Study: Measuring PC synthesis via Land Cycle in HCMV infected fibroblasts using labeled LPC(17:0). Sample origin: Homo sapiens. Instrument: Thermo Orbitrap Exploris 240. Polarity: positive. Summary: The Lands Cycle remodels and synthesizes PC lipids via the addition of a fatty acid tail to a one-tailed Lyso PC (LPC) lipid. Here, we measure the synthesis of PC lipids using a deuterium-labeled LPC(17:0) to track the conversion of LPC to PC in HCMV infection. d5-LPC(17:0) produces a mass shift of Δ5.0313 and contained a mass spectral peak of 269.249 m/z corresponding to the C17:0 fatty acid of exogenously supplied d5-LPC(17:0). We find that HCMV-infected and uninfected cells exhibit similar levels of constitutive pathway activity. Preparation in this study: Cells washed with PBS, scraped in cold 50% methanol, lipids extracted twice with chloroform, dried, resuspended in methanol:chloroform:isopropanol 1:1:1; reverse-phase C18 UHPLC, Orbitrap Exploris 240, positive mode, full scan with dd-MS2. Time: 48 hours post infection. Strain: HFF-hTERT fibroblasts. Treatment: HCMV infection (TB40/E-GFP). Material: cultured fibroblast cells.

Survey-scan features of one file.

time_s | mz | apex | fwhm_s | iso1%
385 | 878.6198 | 1.7e5 | 4 | 63
385 | 900.6020 | 1.1e5 | 4 | 64
385 | 212.2373 | 9.9e4 | 4 | -
385 | 724.4892 | 6.8e4 | 14 | -
386 | 926.5752 | 5.0e5 | 5 | 58
386 | 748.5491 | 3.8e5 | 14 | -
386 | 931.5290 | 2.8e5 | 6 | 70
386 | 608.4653 | 2.3e5 | 8 | -
386 | 755.6149 | 1.9e5 | 4 | 50
386 | 816.5750 | 1.7e5 | 11 | 66
386 | 433.3313 | 1.7e5 | 13 | -
386 | 534.4516 | 1.6e5 | 9 | 33
386 | 649.5191 | 1.0e5 | 6 | 57
386 | 495.3830 | 8.3e4 | 3 | -
386 | 953.5124 | 7.9e4 | 4 | -
386 | 569.3666 | 5.4e4 | 13 | -
387 | 986.6690 | 1.8e5 | 4 | 62
387 | 756.4791 | 1.4e5 | 17 | -
387 | 997.4998 | 1.3e5 | 6 | 63
387 | 425.3392 | 8.8e4 | 3 | -
387 | 419.2428 | 7.4e4 | 32 | -
387 | 764.5441 | 7.1e4 | 4 | -
387 | 1059.4693 | 6.1e4 | 4 | -
387 | 712.4896 | 5.2e4 | 9 | -
387 | 929.5127 | 6.6e5 | 5 | 50
387 | 769.4784 | 8.7e4 | 7 | -
387 | 781.5405 | 6.6e4 | 9 | -
387 | 531.4614 | 5.9e4 | 8 | -
387 | 778.4602 | 5.5e4 | 5 | -
388 | 634.4805 | 4.1e5 | 7 | 45
388 | 923.4979 | 1.6e5 | 4 | -
388 | 550.3525 | 9.3e4 | 26 | -
388 | 991.4823 | 8.7e4 | 6 | 81
388 | 662.5124 | 7.1e4 | 9 | -
388 | 277.1799 | 6.9e4 | 8 | -
388 | 434.3347 | 6.3e4 | 13 | -
388 | 752.5726 | 5.9e4 | 18 | -
388 | 405.2102 | 5.6e4 | 11 | -
388 | 546.3596 | 5.5e4 | 6 | -
388 | 1233.7804 | 5.2e4 | 3 | -
